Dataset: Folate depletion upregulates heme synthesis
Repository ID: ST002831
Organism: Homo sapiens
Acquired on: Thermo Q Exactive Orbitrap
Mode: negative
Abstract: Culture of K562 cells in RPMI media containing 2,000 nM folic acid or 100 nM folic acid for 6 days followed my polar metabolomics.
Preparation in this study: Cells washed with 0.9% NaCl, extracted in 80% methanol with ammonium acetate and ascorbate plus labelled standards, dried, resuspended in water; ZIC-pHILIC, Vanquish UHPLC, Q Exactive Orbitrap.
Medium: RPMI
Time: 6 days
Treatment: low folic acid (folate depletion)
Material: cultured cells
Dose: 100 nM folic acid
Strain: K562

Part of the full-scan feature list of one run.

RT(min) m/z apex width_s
8.84 309.082 8.0e4 11
8.84 383.052 7.2e4 15
8.84 219.051 7.2e4 43
8.86 369.085 1.5e5 9
8.87 338.078 6.2e5 7
8.87 177.040 5.9e5 15
8.87 536.100 3.9e5 10
8.87 494.095 3.3e5 11
8.87 442.123 3.1e5 9
8.87 88.040 2.8e5 17
8.87 291.035 2.3e5 39
8.87 299.020 2.3e5 12
8.87 226.048 1.9e5 12
8.87 411.095 1.8e5 11
8.87 182.993 1.4e5 13
8.87 222.062 1.3e5 11
8.87 417.096 1.2e5 9
8.87 382.088 1.0e5 14
8.87 243.062 9.1e4 23
8.87 438.106 9.0e4 14
8.87 347.074 8.3e4 30
8.87 493.099 7.3e4 15
8.89 310.114 1.1e5 15
8.91 147.030 6.5e5 19
8.91 199.025 4.6e5 19
8.91 207.002 3.0e5 15
8.91 330.027 2.8e5 9
8.91 365.053 2.6e5 11
8.91 98.001 2.1e5 13
8.91 269.014 1.6e5 14
8.91 295.042 1.5e5 10
8.91 243.027 1.2e5 12
8.91 99.020 8.9e4 13
8.91 339.057 8.1e4 25
8.91 329.031 7.8e4 6
8.91 254.030 7.5e4 24
8.91 374.073 7.4e4 29
8.93 393.030 4.1e5 10
8.93 331.031 1.1e5 17
8.94 381.085 5.6e5 16
8.94 145.014 2.5e5 13
8.94 401.056 1.7e5 17
8.94 155.046 1.7e5 17
8.94 373.041 1.4e5 18
8.94 111.020 1.3e5 19
8.94 314.052 1.1e5 24
8.94 175.036 1.1e5 13
8.94 242.979 9.3e4 16
8.94 449.077 8.9e4 10
8.94 155.989 8.4e4 9
8.94 141.031 8.2e4 19
8.94 337.058 7.8e4 13
8.94 533.152 7.3e4 9
8.96 425.111 2.0e5 16
8.96 301.057 1.2e5 19
8.96 264.072 9.9e4 20
8.98 262.056 5.4e5 14
8.98 233.030 5.0e5 20
8.98 344.043 4.7e5 11
8.98 395.100 4.3e5 11
8.98 157.014 3.8e5 15
8.98 325.083 3.8e5 35
8.98 218.031 3.5e5 13
8.98 351.093 3.0e5 14
8.98 189.040 2.7e5 15
8.98 166.998 2.4e5 15
8.98 317.063 2.2e5 11
8.98 95.014 1.7e5 32
8.98 350.075 1.7e5 12
8.98 362.036 1.7e5 10
8.98 275.088 1.5e5 22
8.98 193.035 1.4e5 19
8.98 238.035 1.2e5 15
8.98 307.085 1.2e5 7
8.98 335.062 1.2e5 12
8.98 336.074 1.2e5 11
8.98 265.056 1.1e5 17
8.98 303.036 1.1e5 19
8.98 206.067 9.9e4 17
8.98 287.041 9.4e4 16
8.98 329.015 9.0e4 12
8.98 349.089 8.4e4 15
8.98 83.014 7.8e4 17
8.98 380.101 7.5e4 17
8.98 388.052 7.5e4 14
8.98 337.041 7.4e4 13
9.00 287.052 2.2e5 15
9.00 351.110 1.9e5 10
9.00 316.981 1.2e5 11
9.00 511.128 1.1e5 12
9.00 341.090 7.3e4 13
9.02 179.056 7.0e5 30
9.02 192.051 3.9e5 13
9.02 263.040 3.5e5 16
9.02 321.083 2.7e5 12
9.02 159.030 2.5e5 17
9.02 248.041 2.4e5 14
9.02 245.041 2.1e5 15
9.02 119.035 2.0e5 28
9.02 234.062 1.6e5 13
9.02 321.046 1.2e5 18
9.02 73.029 1.1e5 41
9.02 258.025 1.0e5 14
9.02 112.004 9.8e4 24
9.02 163.061 9.2e4 13
9.02 220.046 8.5e4 15
9.02 103.999 8.1e4 34
9.02 293.010 8.0e4 9
9.02 334.070 7.6e4 9
9.04 394.104 8.8e4 12
9.05 503.142 7.0e5 12
9.05 419.067 6.3e5 16
9.05 335.043 4.2e5 4
9.05 171.041 3.8e5 13
9.05 135.024 3.7e5 9
9.05 135.025 2.7e5 11
9.05 275.053 2.5e5 7
9.05 502.145 2.0e5 11
9.05 418.071 1.5e5 16
9.05 204.051 1.2e5 17
9.05 125.024 1.2e5 39
9.05 169.025 1.1e5 17
9.05 235.057 1.0e5 11
9.05 115.004 9.9e4 15
9.05 158.534 9.7e4 11
9.05 309.046 8.8e4 24
9.05 361.007 7.9e4 11
9.05 253.056 7.3e4 13
9.07 366.109 5.7e5 11
9.07 547.168 1.5e5 9
9.07 396.078 1.2e5 16
9.07 255.062 1.1e5 11
9.07 344.034 9.4e4 22
9.07 375.114 8.6e4 9
9.09 161.045 5.8e5 15
9.09 282.061 5.2e5 24
9.09 197.009 4.5e5 41
9.09 317.051 3.7e5 15
9.09 336.057 3.7e5 10
9.09 172.025 3.5e5 13
9.09 143.035 3.3e5 32
9.09 377.063 3.2e5 11
9.09 249.061 3.1e5 16
9.09 290.052 2.9e5 13
9.09 256.046 2.8e5 12
9.09 283.030 2.6e5 14
9.09 274.057 2.5e5 18
9.09 274.020 2.4e5 11
9.09 303.083 2.4e5 11
9.09 325.068 2.3e5 13
9.09 227.031 2.1e5 11
9.09 216.051 2.0e5 24
9.09 246.062 2.0e5 13
9.09 306.047 1.8e5 14
9.09 427.126 1.8e5 10
9.09 333.046 1.7e5 25
9.09 241.083 1.7e5 15
9.09 386.073 1.6e5 11
9.09 257.030 1.6e5 11
9.09 351.057 1.6e5 12
9.09 168.030 1.5e5 17
9.09 186.041 1.5e5 17
9.09 241.012 1.5e5 11
9.09 257.041 1.4e5 13
9.09 296.041 1.3e5 14
9.09 247.046 1.3e5 24
9.09 149.045 1.3e5 17
9.09 684.087 1.2e5 10
9.09 562.036 1.2e5 10
9.09 293.068 1.1e5 19
9.09 266.088 1.1e5 9
9.09 261.025 1.1e5 18
9.09 231.098 1.1e5 9
9.09 417.068 1.0e5 11
9.09 239.065 9.7e4 9
9.09 175.025 9.0e4 13
9.09 319.067 8.9e4 12
9.09 276.072 8.0e4 14
9.09 103.004 7.5e4 13
9.09 312.036 7.4e4 29
9.09 173.009 7.3e4 9
9.11 307.034 7.8e5 10
9.11 250.056 2.6e5 7
9.11 362.073 2.2e5 13
9.11 239.077 9.0e4 10
9.12 304.067 6.1e5 15
9.12 165.019 5.2e5 19
9.12 121.029 3.1e5 123
9.12 218.067 2.7e5 11
9.12 373.052 2.4e5 23
9.12 171.030 2.4e5 13
9.12 203.020 2.0e5 15
9.12 407.094 1.9e5 18
9.12 382.104 1.8e5 9
9.12 144.030 1.7e5 19
9.12 427.100 1.5e5 11
9.12 276.036 1.4e5 13
9.12 73.569 1.4e5 13
9.12 385.147 1.3e5 6
9.12 73.568 1.1e5 13
9.12 842.170 1.1e5 9
9.12 286.057 9.9e4 25
9.12 298.020 9.6e4 19
9.12 353.072 8.8e4 9
9.12 176.056 8.7e4 13
9.12 133.014 8.5e4 17
9.12 335.095 8.0e4 8
9.12 321.064 8.0e4 12
9.12 287.088 7.9e4 9
9.12 339.093 7.6e4 15
9.14 383.100 7.1e5 9
9.14 338.078 1.0e5 9
9.14 299.041 9.4e4 15
9.14 295.067 8.7e4 10
9.16 339.074 4.3e5 9
9.16 297.073 2.5e5 9
9.16 830.156 2.1e5 9
9.16 341.063 1.4e5 11
9.16 481.164 1.1e5 6
9.16 459.169 1.1e5 6
9.16 259.057 1.1e5 10
9.16 247.093 1.0e5 13
9.16 183.018 9.7e4 11
9.16 361.070 7.8e4 9
9.16 234.025 7.8e4 11
9.18 320.062 1.9e5 16
9.20 145.056 5.4e5 15
9.20 364.052 4.9e5 15
9.20 125.036 3.2e5 15
9.20 374.054 2.8e5 11
9.20 145.054 2.4e5 9
9.20 239.019 2.4e5 12
9.20 808.175 2.2e5 9
9.20 301.020 1.5e5 13
9.20 188.020 1.4e5 15
9.20 329.078 1.3e5 7
9.20 121.041 1.3e5 19
9.20 168.015 1.3e5 13
9.20 100.040 1.2e5 15
9.20 200.020 1.2e5 22
9.20 145.052 1.1e5 17
9.20 231.014 8.5e4 16
9.20 475.147 8.3e4 9
9.20 342.047 7.7e4 18
9.22 354.056 5.5e5 10
9.22 282.025 3.4e5 10
9.22 316.067 3.0e5 10
9.22 590.080 1.1e5 13
9.22 313.100 9.2e4 8
9.23 146.059 6.0e5 13
9.23 109.041 5.3e5 13
9.23 849.118 3.8e5 11
9.23 201.019 2.8e5 15
9.23 101.072 2.6e5 13
9.23 333.066 1.9e5 19
9.23 871.100 1.6e5 11
9.23 185.042 1.2e5 11
9.27 214.048 4.7e5 11
9.27 70.030 4.1e5 9
9.27 114.023 3.7e5 17
9.27 186.021 1.4e5 11
9.27 96.977 1.3e5 142
9.27 216.015 1.2e5 17
9.27 323.013 8.6e4 12
9.27 334.004 7.5e4 9
9.27 257.114 7.3e4 6
9.27 139.999 7.2e4 15
9.30 98.025 6.7e5 17
9.30 190.036 5.7e5 13
9.30 114.015 5.2e5 11
9.30 186.015 3.9e5 15
9.30 114.025 2.4e5 15
9.30 185.937 2.1e5 17
9.30 581.997 2.1e5 12
9.30 115.999 1.8e5 13
9.30 185.990 1.7e5 11
9.30 74.025 1.3e5 17
9.30 84.009 9.3e4 26
9.30 129.092 9.1e4 69
9.30 376.069 8.5e4 10
9.32 330.027 2.7e5 11
9.32 278.057 2.4e5 4
9.32 311.019 1.0e5 9
9.32 329.031 7.4e4 9
9.34 113.012 5.6e5 13
9.34 333.001 5.2e5 10
9.34 85.017 4.7e5 13
9.34 187.001 4.1e5 17
9.34 603.992 3.9e5 12
9.34 245.971 3.8e5 14
9.34 115.017 3.5e5 15
9.34 597.975 2.6e5 11
9.34 102.020 2.1e5 15
9.34 541.994 1.8e5 9
9.34 410.973 1.7e5 11
9.34 283.057 1.6e5 15
9.34 140.035 1.5e5 15
9.34 268.046 1.5e5 15
9.34 471.105 1.4e5 10
9.34 583.000 1.3e5 9
9.34 126.003 1.2e5 15
9.34 806.972 1.2e5 9
9.34 344.062 1.1e5 28
9.34 412.031 1.1e5 9
9.34 170.046 1.1e5 15
9.34 136.001 1.0e5 13
9.34 812.989 9.9e4 11
9.34 72.993 7.4e4 28
9.38 186.011 6.4e5 17
9.38 70.030 6.1e5 11
9.38 292.067 3.2e5 13
9.38 355.042 2.4e5 15
9.38 153.028 1.8e5 11
9.38 186.018 1.6e5 13
9.38 114.052 1.3e5 13
9.38 225.984 1.1e5 11
9.38 340.040 1.1e5 10
9.38 191.997 9.2e4 11
9.38 252.072 9.2e4 10
9.38 341.109 7.5e4 11
9.38 163.996 7.2e4 15
9.41 431.091 2.3e5 11
9.41 188.056 1.0e5 15
9.41 537.051 1.0e5 10
9.41 453.073 9.1e4 6
9.41 241.962 9.1e4 11
9.43 303.026 9.9e4 14
9.45 134.046 6.8e5 15
9.45 515.070 6.7e5 7
9.45 226.036 6.7e5 16
9.45 185.009 1.9e5 17
9.48 306.100 2.6e5 6
9.48 196.025 9.0e4 15
9.48 260.088 8.7e4 12
9.48 210.088 8.4e4 11
9.48 363.057 7.4e4 22
9.52 378.068 2.6e5 17
9.52 344.023 1.9e5 12
9.52 153.532 1.6e5 11
9.52 189.040 1.5e5 15
9.52 233.030 1.4e5 14
9.52 135.541 1.3e5 13
9.52 160.007 1.3e5 13
9.52 651.110 1.2e5 12
9.52 228.099 1.2e5 9
9.52 185.057 1.1e5 15
9.52 141.019 1.1e5 19
9.52 227.039 9.9e4 6
9.52 141.067 8.9e4 13
9.52 185.112 7.7e4 19
9.54 288.066 5.7e5 14
9.55 306.095 6.8e5 14
9.55 306.062 5.6e5 13
9.55 237.545 4.3e5 11
9.55 306.053 2.7e5 11
9.55 129.541 2.3e5 15
9.55 76.521 2.3e5 13
9.55 254.078 2.2e5 12
9.55 143.046 2.0e5 13
9.55 177.034 1.7e5 13
9.55 153.067 1.7e5 13
9.55 305.933 1.4e5 11
9.55 197.057 1.4e5 15
9.55 179.046 1.3e5 11
9.55 367.990 1.2e5 11
9.55 327.036 1.2e5 13
9.55 215.056 1.2e5 13
9.55 306.105 1.2e5 11
9.55 262.086 1.1e5 9
9.55 306.224 1.1e5 12
9.55 172.958 1.0e5 15
9.55 344.033 1.0e5 11
9.55 175.025 9.9e4 13
9.55 964.211 8.4e4 11
9.55 330.054 7.8e4 14
9.57 287.040 2.0e5 16
9.57 263.041 1.7e5 20
9.57 475.048 9.8e4 13
9.59 169.014 2.7e5 15
9.59 219.051 2.3e5 13
9.59 183.030 2.3e5 15
9.59 278.057 2.2e5 11
9.59 329.062 2.2e5 16
9.59 657.127 1.6e5 13
9.59 231.014 1.6e5 14
9.59 213.040 1.4e5 19
9.59 289.056 1.2e5 11
9.59 382.101 1.1e5 11
9.59 297.025 1.1e5 14
9.59 349.041 9.3e4 13
9.59 289.069 8.8e4 17
9.59 114.056 8.7e4 52
9.59 239.003 8.2e4 14
9.61 272.041 2.2e5 39
9.61 314.051 1.7e5 13
9.61 285.049 1.3e5 11
9.62 96.969 7.7e5 6
9.62 173.020 7.3e5 15
9.62 370.042 5.1e5 14
9.62 110.985 4.9e5 13
